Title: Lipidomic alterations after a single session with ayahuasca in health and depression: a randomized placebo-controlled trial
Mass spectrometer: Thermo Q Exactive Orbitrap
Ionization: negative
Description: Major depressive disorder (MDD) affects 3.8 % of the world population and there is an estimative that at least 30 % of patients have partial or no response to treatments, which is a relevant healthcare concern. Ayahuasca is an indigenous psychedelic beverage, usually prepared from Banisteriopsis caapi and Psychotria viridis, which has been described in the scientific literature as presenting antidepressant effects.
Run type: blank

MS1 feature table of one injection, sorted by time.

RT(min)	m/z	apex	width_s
5.59	116.0799	8.1e4	5
5.59	125.0432	8.1e4	9
5.60	442.9797	1.3e5	22
5.60	182.9886	7.7e4	4
5.60	343.1763	7.0e4	6
5.61	225.1496	8.1e4	5
5.61	290.9060	7.8e4	37
5.62	361.0121	8.8e4	73
5.65	279.9179	1.4e5	10
5.65	219.9992	8.0e4	16
5.65	184.0979	7.3e4	20
5.65	239.0959	6.7e4	8
5.66	267.2331	1.3e5	59
5.66	146.9598	1.2e5	6
5.66	356.9771	7.0e4	15
5.67	494.3414	1.1e5	26
5.67	369.3011	9.9e4	35
5.67	229.1442	7.5e4	15
5.68	344.9991	8.6e4	17
5.68	271.1917	7.6e4	7
5.68	274.9623	7.1e4	7
5.70	141.0921	9.2e4	30
5.71	112.0016	9.8e4	7
5.71	178.1237	7.9e4	11
5.71	116.0799	7.6e4	6
5.72	415.3065	9.7e4	10
5.72	407.2822	6.9e4	5
5.72	188.9721	6.7e4	13
5.73	216.9202	1.2e5	7
5.73	176.9810	9.0e4	29
5.73	391.3155	8.3e4	20
5.73	139.0070	6.7e4	19
5.73	341.1965	6.7e4	8
5.75	237.9505	1.0e5	143
5.75	301.1657	9.1e4	40
5.75	139.0231	6.9e4	34
5.76	146.9721	1.3e5	17
5.76	194.9281	1.2e5	27
5.76	249.1495	8.3e4	12
5.77	360.1929	8.7e4	5
5.77	167.0713	6.9e4	18
5.77	251.1481	6.8e4	7
5.78	364.9283	8.1e4	20
5.79	211.9314	1.1e5	37
5.79	229.1079	7.2e4	14
5.81	513.3032	7.3e4	18
5.81	428.9153	7.3e4	16
5.82	347.8783	9.5e4	61
5.82	550.8395	7.1e4	14
5.83	279.9181	1.9e5	7
5.83	217.0171	1.2e5	114
5.83	141.0244	1.1e5	113
5.83	327.1809	7.5e4	24
5.83	129.0193	7.0e4	8
5.84	334.8968	2.0e5	116
5.84	385.9706	1.2e5	59
5.84	169.0170	7.8e4	26
5.84	255.1239	7.4e4	35
5.84	216.9850	7.2e4	23
5.84	209.0672	6.8e4	15
5.85	141.0115	2.6e5	32
5.85	689.5580	8.6e4	6
5.85	522.2390	7.3e4	14
5.85	157.9941	7.2e4	26
5.87	213.1135	8.3e4	26
5.87	412.9507	7.6e4	10
5.87	298.2469	7.0e4	8
5.88	373.8976	1.9e5	113
5.88	234.9287	8.1e4	24
5.89	299.1500	8.6e4	27
5.89	127.9965	8.1e4	19
5.89	356.9772	7.4e4	23
5.90	275.0264	9.4e4	49
5.90	127.0765	7.1e4	9
5.92	216.9184	1.4e5	7
5.92	183.0331	7.9e4	21
5.92	215.1654	7.1e4	12
5.93	372.8658	9.8e4	32
5.93	285.2072	6.8e4	18
5.93	286.9509	6.8e4	43
5.94	532.9813	1.2e5	13
5.94	407.2655	8.6e4	41
5.94	406.9362	7.6e4	33
5.94	375.2024	7.4e4	13
5.94	149.0094	7.3e4	4
5.95	111.0200	7.5e4	49
5.96	209.9690	4.3e5	113
5.96	569.2215	8.8e4	9
5.96	490.8732	8.6e4	62
5.98	315.9274	2.5e5	121
5.98	125.8999	1.3e5	10
5.98	336.9519	7.6e4	12
5.98	225.1497	6.9e4	7
5.99	415.3066	3.9e5	10
5.99	217.0900	1.3e5	12
5.99	257.2397	1.0e5	47
5.99	423.3843	9.4e4	32
6.00	364.8892	4.3e5	116
6.00	366.8860	2.2e5	115
6.00	401.2183	1.0e5	57
6.00	216.9155	7.7e4	4
6.00	129.0194	7.5e4	10
6.00	163.0765	6.8e4	7
6.01	355.9779	3.5e5	114
6.01	616.3256	7.8e4	11
6.01	522.2384	7.7e4	4
6.03	358.9518	7.8e4	7
6.03	171.0664	7.0e4	40
6.04	229.1079	8.0e4	11
6.04	223.7982	7.6e4	13
6.05	394.9813	1.0e5	37
6.05	183.0047	8.6e4	26
6.05	437.2002	8.1e4	9
6.06	295.9203	1.4e5	115
6.08	230.0281	6.9e4	35
6.09	391.3158	9.2e4	14
6.11	216.9157	1.0e5	8
6.11	178.9632	1.0e5	74
6.11	157.0356	7.4e4	10
6.13	469.8854	1.2e5	76
6.13	175.0976	9.2e4	36
6.13	259.1189	8.2e4	51
6.13	344.9990	7.7e4	22
6.13	165.0408	7.3e4	20
6.13	412.9504	6.9e4	17
6.14	382.0127	1.2e5	42
6.14	194.9281	9.1e4	47
6.14	301.0777	8.4e4	6
6.14	371.1704	8.0e4	19
6.14	218.9633	8.0e4	50
6.14	457.9985	7.0e4	12
6.14	298.2468	6.9e4	3
6.15	216.9889	1.3e5	60
6.15	543.2301	6.8e4	4
6.16	365.8888	1.3e5	35
6.16	336.8939	9.1e4	39
6.16	146.9184	7.6e4	103
6.17	327.2541	7.2e4	4
6.20	346.8786	3.3e5	114
6.20	219.9991	1.1e5	28
6.21	146.9596	1.2e5	13
6.21	387.2027	9.2e4	35
6.21	112.0016	8.5e4	29
6.22	290.9060	8.7e4	3
6.23	225.1134	9.0e4	21
6.23	345.1555	7.4e4	45
6.23	616.3257	7.2e4	7
6.23	285.2074	7.2e4	44
6.25	197.0204	7.1e4	8
6.25	359.2078	6.8e4	17
6.25	213.0156	6.8e4	10
6.25	127.0765	6.8e4	21
6.28	141.0113	2.7e5	26
6.28	234.9757	1.0e5	65
6.28	276.9315	9.6e4	92
6.28	188.9719	6.8e4	39
6.30	375.2936	9.7e4	26
6.30	550.8397	7.0e4	8
6.31	280.2364	9.5e4	27
6.31	508.8132	7.1e4	15
6.31	431.2287	7.0e4	6
6.33	344.9989	9.5e4	66
6.33	217.0910	8.6e4	8
6.33	352.9487	7.8e4	54
6.33	231.0873	7.5e4	32
6.33	253.1443	7.1e4	23
6.33	172.1061	6.8e4	22
6.34	130.9922	1.5e5	113
6.34	256.9195	1.2e5	93
6.34	539.3454	7.5e4	12
6.34	157.0356	7.5e4	13
6.36	330.9561	1.3e5	79
6.36	146.9715	1.1e5	4
6.36	223.7984	8.1e4	5
6.36	406.9363	8.0e4	4
6.36	358.9516	7.5e4	5
6.37	336.9520	7.8e4	44
6.37	924.5959	7.5e4	17
6.37	361.1870	6.8e4	16
6.38	364.9282	9.5e4	33
6.38	413.2196	9.1e4	9
6.38	142.9098	8.8e4	45
6.38	343.1760	7.2e4	13
6.38	868.6071	7.1e4	7
6.39	331.1765	7.8e4	33
6.39	457.9982	7.6e4	10
6.39	343.0372	7.0e4	15
6.41	141.0629	1.0e5	13
6.41	169.0170	7.6e4	37
6.42	403.1972	9.0e4	18
6.42	131.0614	8.1e4	57
6.42	127.0765	7.0e4	18
6.43	221.0667	4.3e5	3
6.43	146.9720	1.2e5	15
6.43	838.5600	1.1e5	30
6.43	216.9156	9.0e4	6
6.43	357.1921	7.1e4	33
6.44	814.5604	9.5e4	64
6.44	569.2223	7.0e4	12
6.46	465.3422	1.3e5	8
